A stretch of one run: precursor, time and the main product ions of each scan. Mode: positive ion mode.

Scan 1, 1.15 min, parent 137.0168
> [90.980,84]
> [97.992,664]
> [98.991,84]
> [99.096,86]
> [100.004,83]
> [106.998,768]
> [107.996,92]
> [115.963,143]
> [116.003,999]
> [117.996,92]
> [121.104,83]
> [123.992,86]
> [125.008,170]
> [133.037,92]

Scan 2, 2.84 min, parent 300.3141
> [115.057,296]
> [140.142,999]
> [162.975,737]
> [189.085,315]
> [197.982,276]
> [220.105,659]
> [222.011,315]
> [244.206,276]
> [263.733,461]
> [264.231,320]
> [272.919,286]
> [275.194,427]
> [284.016,291]
> [287.265,296]

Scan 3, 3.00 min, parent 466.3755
> [159.116,159]
> [172.087,114]
> [209.127,138]
> [225.161,214]
> [227.141,137]
> [227.179,135]
> [319.239,244]
> [337.252,446]
> [412.283,999]
> [413.285,261]
> [414.285,240]
> [430.293,429]
> [431.295,301]
> [448.304,493]

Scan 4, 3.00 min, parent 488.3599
> [128.052,645]
> [184.037,580]
> [239.131,548]
> [256.128,591]
> [271.107,526]
> [385.419,623]
> [395.266,881]
> [402.265,548]
> [409.193,537]
> [413.264,999]
> [440.473,763]
> [471.295,892]
> [478.814,537]
> [486.179,569]

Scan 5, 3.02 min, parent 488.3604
> [179.049,388]
> [216.115,388]
> [234.046,420]
> [240.123,388]
> [309.043,412]
> [373.366,381]
> [378.066,396]
> [399.090,444]
> [412.296,396]
> [413.266,579]
> [428.891,523]
> [470.283,999]
> [471.301,436]
> [479.450,452]

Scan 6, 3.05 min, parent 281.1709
> [96.033,479]
> [105.068,479]
> [141.044,479]
> [204.094,593]
> [218.912,479]
> [220.098,520]
> [221.124,500]
> [223.098,999]
> [226.127,551]
> [243.894,479]
> [252.116,520]
> [261.928,541]
> [262.153,510]
> [279.196,500]

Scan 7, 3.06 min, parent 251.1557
> [137.050,676]
> [143.082,646]
> [154.941,676]
> [163.029,646]
> [166.080,753]
> [177.917,630]
> [186.022,999]
> [193.006,799]
> [201.052,753]
> [211.059,922]
> [220.999,738]
> [231.074,630]
> [242.110,769]
> [249.117,784]

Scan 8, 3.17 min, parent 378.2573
> [107.048,85]
> [134.090,140]
> [140.048,113]
> [149.044,87]
> [151.020,88]
> [166.065,142]
> [171.075,90]
> [189.943,85]
> [194.101,105]
> [332.680,85]
> [358.219,999]
> [359.222,121]
> [360.209,143]
> [376.230,298]

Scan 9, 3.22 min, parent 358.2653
> [129.070,163]
> [165.071,192]
> [196.062,160]
> [254.914,166]
> [262.282,160]
> [274.162,999]
> [279.186,310]
> [288.923,228]
> [290.973,163]
> [300.275,166]
> [325.804,174]
> [326.191,441]
> [338.859,171]
> [344.199,242]

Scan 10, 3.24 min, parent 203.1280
> [123.058,234]
> [127.034,153]
> [143.032,179]
> [147.081,162]
> [159.084,156]
> [162.971,999]
> [164.035,191]
> [164.065,196]
> [173.047,179]
> [173.081,162]
> [180.987,260]
> [182.045,159]
> [190.073,170]
> [201.081,182]

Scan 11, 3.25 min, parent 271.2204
> [46.029,390]
> [155.045,342]
> [156.018,322]
> [163.113,335]
> [171.135,376]
> [182.117,322]
> [188.159,356]
> [194.064,315]
> [230.932,424]
> [235.091,335]
> [247.047,329]
> [251.200,486]
> [255.108,322]
> [269.132,999]

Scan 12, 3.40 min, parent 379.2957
> [67.950,135]
> [99.028,133]
> [135.076,142]
> [140.058,270]
> [147.111,189]
> [171.117,137]
> [175.063,137]
> [218.000,160]
> [261.187,157]
> [358.221,160]
> [359.218,499]
> [360.232,270]
> [376.227,454]
> [377.231,999]

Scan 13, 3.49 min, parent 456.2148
> [103.058,107]
> [140.046,139]
> [147.086,115]
> [165.082,119]
> [302.944,111]
> [330.843,119]
> [344.203,411]
> [358.217,222]
> [359.216,131]
> [363.213,143]
> [376.229,999]
> [377.235,403]
> [378.227,177]
> [422.174,111]

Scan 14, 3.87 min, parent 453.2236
> [139.031,780]
> [163.106,702]
> [171.045,718]
> [178.058,686]
> [199.065,640]
> [274.157,655]
> [279.126,624]
> [292.143,765]
> [309.916,999]
> [374.213,734]
> [381.025,827]
> [407.171,921]
> [410.241,702]
> [451.224,812]

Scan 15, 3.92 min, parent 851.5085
> [327.059,51]
> [344.051,51]
> [429.237,50]
> [437.188,999]
> [438.193,312]
> [439.195,114]
> [442.739,56]
> [455.214,57]
> [497.005,56]
> [672.695,50]
> [697.729,66]
> [714.228,50]
> [727.256,56]
> [779.208,51]

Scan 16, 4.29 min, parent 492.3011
> [188.927,408]
> [193.078,486]
> [202.143,425]
> [220.118,443]
> [288.920,999]
> [323.871,539]
> [370.871,460]
> [380.046,495]
> [411.968,408]
> [413.271,686]
> [431.215,452]
> [435.807,452]
> [474.296,495]
> [480.305,434]

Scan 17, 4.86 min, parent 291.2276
> [121.100,849]
> [125.150,612]
> [164.941,650]
> [194.911,787]
> [209.009,637]
> [214.008,687]
> [214.922,999]
> [233.104,749]
> [247.117,624]
> [248.070,674]
> [275.193,912]
> [276.217,762]
> [279.063,662]
> [289.136,974]

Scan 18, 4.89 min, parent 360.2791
> [105.071,494]
> [133.055,540]
> [180.085,588]
> [190.872,552]
> [216.889,646]
> [228.068,682]
> [245.110,576]
> [253.059,564]
> [281.175,529]
> [290.923,494]
> [302.892,576]
> [326.189,999]
> [331.180,846]
> [356.734,494]

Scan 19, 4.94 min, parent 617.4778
> [116.988,62]
> [131.042,49]
> [145.023,50]
> [173.056,65]
> [187.067,51]
> [216.107,135]
> [217.112,97]
> [245.111,117]
> [309.200,64]
> [313.173,124]
> [314.174,66]
> [331.184,999]
> [332.188,283]
> [333.193,78]

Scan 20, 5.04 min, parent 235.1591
> [111.112,179]
> [135.049,179]
> [137.130,215]
> [147.116,311]
> [159.114,182]
> [165.126,169]
> [178.930,208]
> [202.093,172]
> [212.106,202]
> [217.080,169]
> [217.196,999]
> [228.099,175]
> [231.089,188]
> [233.192,202]

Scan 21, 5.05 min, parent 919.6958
> [313.168,188]
> [325.170,202]
> [331.180,257]
> [353.166,195]
> [461.216,259]
> [529.283,311]
> [530.283,198]
> [541.290,148]
> [597.342,209]
> [615.379,177]
> [633.364,999]
> [634.365,363]
> [635.366,213]
> [639.381,241]

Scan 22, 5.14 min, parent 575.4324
> [226.145,91]
> [229.070,109]
> [235.129,155]
> [253.087,104]
> [289.149,242]
> [291.190,999]
> [292.192,175]
> [309.202,317]
> [310.203,109]
> [371.201,98]
> [463.293,95]
> [480.213,100]
> [513.126,106]
> [536.498,95]

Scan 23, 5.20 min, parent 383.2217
> [132.026,110]
> [165.162,80]
> [181.096,91]
> [207.142,247]
> [211.109,119]
> [211.139,89]
> [251.253,119]
> [269.269,88]
> [291.246,167]
> [307.225,109]
> [309.271,999]
> [349.717,106]
> [363.393,106]
> [381.360,96]

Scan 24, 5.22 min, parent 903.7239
> [217.079,114]
> [229.079,280]
> [233.065,95]
> [245.107,110]
> [311.146,107]
> [313.172,433]
> [314.179,123]
> [326.168,76]
> [331.184,999]
> [332.185,181]
> [525.505,78]
> [617.397,465]
> [618.400,114]
> [619.409,88]

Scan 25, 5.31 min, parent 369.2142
> [142.954,216]
> [189.014,224]
> [211.058,365]
> [247.083,228]
> [257.102,236]
> [275.115,216]
> [287.083,381]
> [289.151,377]
> [290.160,211]
> [291.192,999]
> [292.930,240]
> [307.156,319]
> [325.171,265]
> [331.178,278]

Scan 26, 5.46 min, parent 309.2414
> [121.059,130]
> [149.093,175]
> [165.085,49]
> [177.120,45]
> [194.124,145]
> [207.096,999]
> [208.098,144]
> [209.107,41]
> [215.025,41]
> [235.128,729]
> [236.132,149]
> [291.190,109]
> [307.154,50]
> [307.221,56]

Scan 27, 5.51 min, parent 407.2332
> [137.064,520]
> [160.958,464]
> [257.105,927]
> [275.098,464]
> [302.117,480]
> [309.203,999]
> [310.824,472]
> [325.162,543]
> [331.186,783]
> [346.402,543]
> [355.117,576]
> [388.177,584]
> [388.222,592]
> [405.258,512]

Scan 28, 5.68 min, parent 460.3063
> [164.949,510]
> [208.012,541]
> [220.128,520]
> [268.165,999]
> [269.176,541]
> [282.204,624]
> [303.128,552]
> [336.222,583]
> [352.230,489]
> [360.234,531]
> [375.189,593]
> [400.970,531]
> [414.251,603]
> [458.228,770]

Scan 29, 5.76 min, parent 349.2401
> [86.087,401]
> [131.045,461]
> [158.967,478]
> [179.173,444]
> [191.139,444]
> [235.130,487]
> [270.178,461]
> [273.977,470]
> [279.985,461]
> [282.907,410]
> [294.913,427]
> [319.204,418]
> [347.209,999]
> [347.257,529]

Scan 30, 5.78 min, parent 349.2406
> [117.069,428]
> [208.983,378]
> [235.129,696]
> [245.964,378]
> [249.909,411]
> [258.928,453]
> [266.916,386]
> [270.796,428]
> [287.110,428]
> [293.186,378]
> [307.915,369]
> [312.121,428]
> [347.212,999]
> [347.249,671]

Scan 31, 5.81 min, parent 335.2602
> [100.030,61]
> [105.032,55]
> [128.104,82]
> [135.076,362]
> [147.076,70]
> [175.112,108]
> [206.126,999]
> [207.127,198]
> [234.155,87]
> [235.128,70]
> [238.148,63]
> [239.094,72]
> [254.207,63]
> [264.917,53]

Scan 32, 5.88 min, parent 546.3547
> [193.086,84]
> [231.123,85]
> [255.048,80]
> [345.224,93]
> [406.207,93]
> [429.159,101]
> [446.191,104]
> [464.202,999]
> [465.210,255]
> [466.204,150]
> [489.266,91]
> [497.134,102]
> [503.125,87]
> [544.296,98]

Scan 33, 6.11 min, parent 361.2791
> [121.028,263]
> [216.204,273]
> [225.064,315]
> [226.943,442]
> [230.123,746]
> [263.168,352]
> [271.131,999]
> [272.132,473]
> [287.114,405]
> [294.114,279]
> [327.226,310]
> [345.274,321]
> [359.185,378]
> [359.234,342]

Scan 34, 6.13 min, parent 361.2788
> [157.100,279]
> [157.162,279]
> [158.963,345]
> [192.907,264]
> [193.081,264]
> [195.125,309]
> [226.946,999]
> [230.126,532]
> [271.128,583]
> [272.131,345]
> [328.848,279]
> [328.920,289]
> [342.181,411]
> [359.229,543]

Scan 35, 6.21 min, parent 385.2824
> [166.071,725]
> [222.055,935]
> [238.074,757]
> [261.172,741]
> [300.117,773]
> [307.234,773]
> [319.193,967]
> [325.207,725]
> [337.205,757]
> [344.112,838]
> [344.228,773]
> [353.206,741]
> [356.192,999]
> [383.183,757]

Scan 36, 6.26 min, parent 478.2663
> [158.963,378]
> [160.072,378]
> [161.091,326]
> [220.077,777]
> [234.095,851]
> [272.133,333]
> [273.745,326]
> [318.108,555]
> [337.106,355]
> [354.321,392]
> [394.210,444]
> [398.223,341]
> [459.945,355]
> [460.190,999]

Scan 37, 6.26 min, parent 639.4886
> [199.095,999]
> [257.118,765]
> [359.223,786]
> [361.229,744]
> [419.039,872]
> [453.314,850]
> [513.248,744]
> [526.842,786]
> [536.253,807]
> [537.286,807]
> [574.122,744]
> [591.163,850]
> [595.070,744]
> [636.428,850]

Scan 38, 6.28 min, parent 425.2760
> [220.110,68]
> [236.850,50]
> [287.957,63]
> [288.919,61]
> [331.220,51]
> [344.255,372]
> [345.257,95]
> [365.198,51]
> [366.237,999]
> [367.241,422]
> [368.242,61]
> [373.237,69]
> [397.791,49]
> [406.958,50]

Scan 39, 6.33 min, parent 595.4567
> [156.074,912]
> [182.927,859]
> [235.125,999]
> [276.112,877]
> [301.143,929]
> [301.180,894]
> [343.145,999]
> [366.679,929]
> [378.276,964]
> [395.275,859]
> [477.215,859]
> [490.104,859]
> [509.280,947]
> [593.335,999]

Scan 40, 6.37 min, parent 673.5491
> [103.982,68]
> [149.090,100]
> [191.065,317]
> [231.093,86]
> [245.109,108]
> [257.104,77]
> [285.143,149]
> [297.138,68]
> [337.232,197]
> [341.209,227]
> [357.179,125]
> [359.215,999]
> [360.220,398]
> [427.261,72]

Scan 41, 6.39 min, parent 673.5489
> [57.977,90]
> [149.093,109]
> [191.065,329]
> [245.113,92]
> [285.137,146]
> [337.232,228]
> [341.196,163]
> [357.172,209]
> [359.213,999]
> [360.217,311]
> [361.231,94]
> [487.164,97]
> [557.319,102]
> [576.324,92]

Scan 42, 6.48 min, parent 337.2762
> [149.092,187]
> [177.121,328]
> [183.140,81]
> [207.096,90]
> [223.127,81]
> [235.128,999]
> [236.133,147]
> [252.231,115]
> [253.233,113]
> [263.159,151]
> [268.224,148]
> [279.232,74]
> [319.217,116]
> [335.120,80]

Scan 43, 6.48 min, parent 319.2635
> [99.078,199]
> [117.069,264]
> [189.160,264]
> [203.106,165]
> [203.180,295]
> [205.117,168]
> [237.163,182]
> [257.189,192]
> [258.125,168]
> [273.214,216]
> [283.204,446]
> [301.210,309]
> [302.216,185]
> [317.204,999]

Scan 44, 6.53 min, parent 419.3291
> [177.121,311]
> [279.048,359]
> [319.160,413]
> [319.224,250]
> [335.183,202]
> [337.229,999]
> [354.203,202]
> [357.169,323]
> [359.217,269]
> [375.180,474]
> [376.185,250]
> [377.173,208]
> [403.177,272]
> [412.280,218]

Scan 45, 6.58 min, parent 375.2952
> [171.076,508]
> [230.099,491]
> [234.180,466]
> [263.981,457]
> [270.021,440]
> [272.138,805]
> [295.241,491]
> [304.222,762]
> [311.112,542]
> [313.188,483]
> [359.217,576]
> [360.291,601]
> [373.192,974]
> [373.298,999]

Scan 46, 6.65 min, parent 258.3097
> [99.942,550]
> [119.084,684]
> [123.077,516]
> [141.055,696]
> [170.112,561]
> [178.983,718]
> [180.948,606]
> [189.166,999]
> [219.102,550]
> [220.976,595]
> [238.990,561]
> [240.269,550]
> [244.941,550]
> [249.133,595]

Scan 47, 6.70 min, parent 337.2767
> [177.122,332]
> [183.107,70]
> [195.096,78]
> [195.133,133]
> [206.090,68]
> [207.097,999]
> [208.102,198]
> [209.107,67]
> [224.197,124]
> [226.218,83]
> [235.127,293]
> [261.218,68]
> [319.220,191]
> [335.129,63]

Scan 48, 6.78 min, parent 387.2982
> [143.078,188]
> [216.106,195]
> [231.171,192]
> [232.117,180]
> [246.994,199]
> [277.200,192]
> [293.117,188]
> [298.945,184]
> [300.886,184]
> [311.254,206]
> [356.300,210]
> [385.183,361]
> [385.228,999]
> [385.289,793]

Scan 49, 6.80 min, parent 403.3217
> [99.960,453]
> [121.095,383]
> [227.921,390]
> [333.084,476]
> [338.032,367]
> [339.013,383]
> [349.151,484]
> [349.214,406]
> [357.904,453]
> [359.220,375]
> [381.013,406]
> [383.932,398]
> [398.200,375]
> [401.229,999]

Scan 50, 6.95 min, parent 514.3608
> [122.057,43]
> [155.076,34]
> [233.286,32]
> [293.189,33]
> [315.173,36]
> [336.229,78]
> [340.874,33]
> [430.493,35]
> [431.774,37]
> [432.217,999]
> [433.222,219]
> [434.219,106]
> [452.820,54]
> [482.992,34]

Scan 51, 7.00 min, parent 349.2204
> [135.069,209]
> [207.120,238]
> [219.133,225]
> [235.128,340]
> [310.995,221]
> [315.267,274]
> [332.290,254]
> [333.274,999]
> [334.293,303]
> [343.233,217]
> [347.142,287]
> [347.199,291]
> [347.222,340]
> [347.254,336]

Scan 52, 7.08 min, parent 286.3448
> [125.077,242]
> [176.986,254]
> [188.922,321]
> [198.938,230]
> [218.039,291]
> [220.926,254]
> [234.183,285]
> [240.099,254]
> [241.916,297]
> [243.137,454]
> [243.196,272]
> [247.135,230]
> [268.234,266]
> [284.330,999]

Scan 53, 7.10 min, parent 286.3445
> [122.144,157]
> [172.919,115]
> [185.111,125]
> [204.917,122]
> [205.816,137]
> [208.089,147]
> [220.931,306]
> [224.147,115]
> [229.766,132]
> [233.149,129]
> [253.091,120]
> [274.147,164]
> [284.291,374]
> [284.329,999]

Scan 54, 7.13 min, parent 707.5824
> [62.892,884]
> [156.947,901]
> [275.140,901]
> [312.239,802]
> [315.180,851]
> [321.162,802]
> [329.245,917]
> [370.231,802]
> [373.990,999]
> [612.772,950]
> [613.795,819]
> [620.864,901]
> [632.293,851]
> [705.288,933]

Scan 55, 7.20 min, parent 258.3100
> [97.990,254]
> [137.090,276]
> [155.971,254]
> [157.062,265]
> [168.878,293]
> [184.128,259]
> [185.976,270]
> [189.160,386]
> [200.924,259]
> [217.936,342]
> [231.923,276]
> [240.269,326]
> [241.198,298]
> [256.258,999]

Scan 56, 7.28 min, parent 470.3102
> [93.066,849]
> [177.021,966]
> [178.095,849]
> [206.122,783]
> [213.130,999]
> [245.770,899]
> [321.152,783]
> [365.369,799]
> [372.872,799]
> [381.838,783]
> [384.038,799]
> [399.202,799]
> [425.954,849]
> [468.291,916]

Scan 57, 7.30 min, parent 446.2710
> [184.100,389]
> [205.115,507]
> [231.105,381]
> [333.244,389]
> [335.249,468]
> [350.906,436]
> [370.868,413]
> [376.315,999]
> [386.269,413]
> [397.867,484]
> [418.002,507]
> [428.048,476]
> [443.348,642]
> [444.339,579]

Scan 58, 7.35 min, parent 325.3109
> [131.084,458]
> [212.082,468]
> [217.117,520]
> [225.099,447]
> [245.904,447]
> [248.263,500]
> [249.179,468]
> [249.730,562]
> [263.910,437]
> [271.127,458]
> [272.873,479]
> [282.899,437]
> [286.310,999]
> [286.988,572]

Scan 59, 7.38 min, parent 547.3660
> [169.095,469]
> [170.054,530]
> [174.088,469]
> [226.947,937]
> [253.093,459]
> [297.103,448]
> [311.265,500]
> [336.978,459]
> [486.259,479]
> [507.277,489]
> [508.259,459]
> [544.340,805]
> [544.939,469]
> [545.395,999]

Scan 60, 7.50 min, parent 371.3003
> [108.964,229]
> [109.057,197]
> [156.801,202]
> [214.912,206]
> [254.126,206]
> [270.312,237]
> [271.117,215]
> [278.080,269]
> [315.233,278]
> [344.422,242]
> [351.696,229]
> [369.153,242]
> [369.241,999]
> [369.295,305]

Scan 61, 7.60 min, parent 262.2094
> [94.063,829]
> [113.055,914]
> [139.844,999]
> [152.081,931]
> [173.013,796]
> [198.958,745]
> [210.222,914]
> [223.094,846]
> [223.965,762]
> [228.889,914]
> [229.046,880]
> [250.227,864]
> [253.043,931]
> [260.207,965]

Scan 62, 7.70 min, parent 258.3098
> [89.925,362]
> [109.103,448]
> [141.990,393]
> [143.035,409]
> [189.117,433]
> [190.169,370]
> [194.200,385]
> [204.075,448]
> [220.069,480]
> [236.949,456]
> [238.191,409]
> [241.146,370]
> [250.007,362]
> [256.255,999]

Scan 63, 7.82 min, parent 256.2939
> [135.050,714]
> [141.959,951]
> [180.114,809]
> [183.914,999]
> [194.989,761]
> [205.006,761]
> [214.011,809]
> [224.947,730]
> [235.132,745]
> [237.150,730]
> [238.981,714]
> [240.279,793]
> [241.050,761]
> [254.080,761]

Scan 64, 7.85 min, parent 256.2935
> [109.098,556]
> [131.000,556]
> [134.107,534]
> [135.054,568]
> [137.136,545]
> [145.029,579]
> [147.132,590]
> [171.152,534]
> [178.986,568]
> [208.179,999]
> [213.956,647]
> [217.954,602]
> [218.928,636]
> [253.959,522]

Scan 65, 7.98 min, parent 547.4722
> [167.068,52]
> [183.232,44]
> [190.101,48]
> [230.930,50]
> [274.204,52]
> [276.916,54]
> [293.177,999]
> [294.181,210]
> [295.177,97]
> [311.186,866]
> [312.190,167]
> [329.196,246]
> [518.983,51]
> [545.397,165]

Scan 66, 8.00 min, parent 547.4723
> [119.006,57]
> [187.088,55]
> [274.711,56]
> [293.177,999]
> [294.182,116]
> [296.699,66]
> [311.187,997]
> [312.189,193]
> [313.190,73]
> [329.198,341]
> [330.197,170]
> [381.231,59]
> [543.306,60]
> [545.394,157]

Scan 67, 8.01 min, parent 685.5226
> [172.982,666]
> [233.131,602]
> [300.192,627]
> [358.116,794]
> [358.229,564]
> [379.046,538]
> [409.287,576]
> [410.277,615]
> [429.333,871]
> [435.334,589]
> [458.210,589]
> [484.213,627]
> [637.366,999]
> [650.302,538]

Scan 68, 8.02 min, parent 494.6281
> [107.973,370]
> [133.085,370]
> [147.117,500]
> [158.961,414]
> [226.945,999]
> [242.280,792]
> [379.251,422]
> [395.315,388]
> [425.916,388]
> [427.244,723]
> [480.418,405]
> [491.451,543]
> [492.133,379]
> [492.539,362]

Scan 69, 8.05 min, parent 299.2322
> [79.966,463]
> [107.003,479]
> [185.987,430]
> [203.126,439]
> [219.211,398]
> [237.098,382]
> [238.218,577]
> [253.211,390]
> [256.041,406]
> [258.276,999]
> [258.928,382]
> [259.278,390]
> [265.172,382]
> [279.239,406]

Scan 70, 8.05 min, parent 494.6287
> [53.964,561]
> [195.058,575]
> [220.932,547]
> [226.953,643]
> [242.278,602]
> [244.903,698]
> [299.128,616]
> [362.926,561]
> [382.825,547]
> [419.402,561]
> [429.161,999]
> [435.105,588]
> [491.334,588]
> [492.879,588]

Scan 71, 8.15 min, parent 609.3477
> [131.086,466]
> [251.147,375]
> [372.222,406]
> [406.946,375]
> [476.216,451]
> [487.203,661]
> [504.240,421]
> [522.248,728]
> [531.231,443]
> [549.250,563]
> [550.262,758]
> [551.265,683]
> [559.233,999]
> [591.249,375]

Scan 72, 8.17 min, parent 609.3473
> [226.948,319]
> [476.228,310]
> [485.221,463]
> [486.206,305]
> [503.229,301]
> [515.238,393]
> [522.255,403]
> [531.241,999]
> [549.245,551]
> [550.251,838]
> [559.235,467]
> [560.236,574]
> [591.260,958]
> [609.356,310]

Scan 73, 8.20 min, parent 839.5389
> [220.105,416]
> [226.954,926]
> [258.148,583]
> [287.160,664]
> [318.113,738]
> [398.229,999]
> [399.230,563]
> [437.235,355]
> [464.189,483]
> [566.897,536]
> [635.869,402]
> [766.057,416]
> [819.458,375]
> [836.377,396]

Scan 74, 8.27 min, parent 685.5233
> [226.948,999]
> [299.191,732]
> [345.895,581]
> [349.206,581]
> [349.268,581]
> [418.882,674]
> [510.864,593]
> [514.794,593]
> [576.838,569]
> [587.075,639]
> [648.636,767]
> [655.360,662]
> [680.544,616]
> [681.417,999]

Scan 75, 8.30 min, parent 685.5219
> [107.050,816]
> [226.948,783]
> [263.920,749]
> [329.173,683]
> [413.267,733]
> [447.255,749]
> [450.113,882]
> [474.197,699]
> [489.801,733]
> [552.962,683]
> [561.456,999]
> [573.757,633]
> [581.324,633]
> [624.904,733]

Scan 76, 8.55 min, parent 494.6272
> [90.970,286]
> [158.956,342]
> [213.114,275]
> [226.088,253]
> [226.949,999]
> [235.140,253]
> [272.199,331]
> [277.137,281]
> [288.922,500]
> [290.926,314]
> [294.935,477]
> [424.803,253]
> [466.296,281]
> [492.944,393]

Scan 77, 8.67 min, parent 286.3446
> [62.907,231]
> [95.082,266]
> [110.105,251]
> [156.900,241]
> [162.119,226]
> [177.111,226]
> [187.004,236]
> [218.036,266]
> [220.930,346]
> [222.173,261]
> [242.034,256]
> [245.152,276]
> [268.296,437]
> [284.293,999]

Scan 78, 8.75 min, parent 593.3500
> [226.949,159]
> [288.917,247]
> [354.019,159]
> [367.682,185]
> [406.405,195]
> [460.224,420]
> [473.232,173]
> [492.270,309]
> [494.565,251]
> [518.852,166]
> [533.253,999]
> [534.260,462]
> [561.297,205]
> [566.285,198]

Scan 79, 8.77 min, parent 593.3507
> [226.944,138]
> [388.859,121]
> [446.209,114]
> [460.221,273]
> [461.233,182]
> [480.123,110]
> [492.241,166]
> [504.212,121]
> [505.221,212]
> [533.250,999]
> [534.259,263]
> [561.277,191]
> [562.291,134]
> [579.262,112]

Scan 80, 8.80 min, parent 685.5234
> [165.139,294]
> [214.154,372]
> [223.062,379]
> [226.949,999]
> [231.060,294]
> [243.116,300]
> [414.871,392]
> [427.233,300]
> [637.237,411]
> [638.310,313]
> [670.760,320]
> [682.364,346]
> [682.433,333]
> [682.897,320]

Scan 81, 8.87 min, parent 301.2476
> [200.074,210]
> [207.214,221]
> [231.014,237]
> [232.105,210]
> [240.233,621]
> [257.260,300]
> [258.246,999]
> [258.288,310]
> [275.264,195]
> [276.261,216]
> [290.781,226]
> [295.190,158]
> [299.192,205]

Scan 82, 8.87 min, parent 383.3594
> [208.150,510]
> [271.704,561]
> [295.189,764]
> [296.198,438]
> [297.193,469]
> [305.176,397]
> [313.200,999]
> [314.211,530]
> [315.205,591]
> [334.342,438]
> [341.212,469]
> [360.254,897]
> [380.316,438]
> [381.291,989]

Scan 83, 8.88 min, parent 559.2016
> [224.965,41]
> [285.164,42]
> [289.154,43]
> [289.927,42]
> [292.259,44]
> [293.267,44]
> [301.210,999]
> [302.211,404]
> [303.220,46]
> [306.200,40]
> [481.239,46]
> [489.302,46]
> [556.299,45]
> [557.317,42]

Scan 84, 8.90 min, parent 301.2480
> [106.896,71]
> [110.103,76]
> [135.116,70]
> [137.134,61]
> [226.822,62]
> [236.008,67]
> [240.237,233]
> [257.244,501]
> [258.248,999]
> [258.297,62]
> [275.259,77]
> [276.258,168]
> [277.257,114]
> [299.273,70]

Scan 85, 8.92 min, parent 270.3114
> [154.073,902]
> [184.024,853]
> [201.021,853]
> [227.140,877]
> [244.869,999]

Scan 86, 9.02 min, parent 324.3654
> [83.908,413]
> [137.130,548]
> [175.120,423]
> [184.171,836]
> [185.887,403]
> [226.216,999]
> [239.092,451]
> [241.982,403]
> [252.902,471]
> [281.056,423]
> [292.182,480]
> [298.919,384]
> [310.839,480]
> [311.106,586]

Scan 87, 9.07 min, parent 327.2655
> [97.105,394]
> [127.113,262]
> [158.971,312]
> [259.971,325]
> [267.190,306]
> [268.274,281]
> [286.204,362]
> [295.184,294]
> [303.228,343]
> [313.212,281]
> [319.927,325]
> [325.229,493]
> [325.264,394]
> [325.330,999]

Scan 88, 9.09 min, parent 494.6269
> [146.147,344]
> [226.826,288]
> [226.950,660]
> [242.281,982]
> [260.221,293]
> [288.918,999]
> [309.847,277]
> [362.924,463]
> [365.731,372]
> [366.146,282]
> [372.104,350]
> [381.294,333]
> [430.904,401]
> [488.661,299]

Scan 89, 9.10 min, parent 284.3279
> [95.084,569]
> [111.119,580]
> [121.096,494]
> [142.931,462]
> [144.137,591]
> [181.160,602]
> [183.170,484]
> [189.122,484]
> [192.195,613]
> [216.924,655]
> [228.243,580]
> [247.246,999]
> [248.129,559]
> [265.249,484]

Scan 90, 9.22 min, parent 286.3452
> [95.043,196]
> [97.095,171]
> [171.989,167]
> [181.055,235]
> [192.043,218]
> [218.932,188]
> [220.931,363]
> [243.258,192]
> [246.116,248]
> [265.017,209]
> [273.176,179]
> [283.298,201]
> [284.296,999]
> [284.325,299]

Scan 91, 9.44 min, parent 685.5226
> [158.961,389]
> [226.945,999]
> [264.928,315]
> [270.268,322]
> [364.797,342]
> [365.813,315]
> [414.855,302]
> [421.070,302]
> [496.832,355]
> [562.799,355]
> [608.482,322]
> [641.438,362]
> [666.634,590]
> [683.518,302]

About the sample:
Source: Cyanobacteria
Mass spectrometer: maXis
Preparation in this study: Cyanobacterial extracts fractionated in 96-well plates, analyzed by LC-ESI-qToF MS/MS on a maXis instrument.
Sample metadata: method: LC-ESI-qToF MS/MS, maXis
Data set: Cyanobacteria
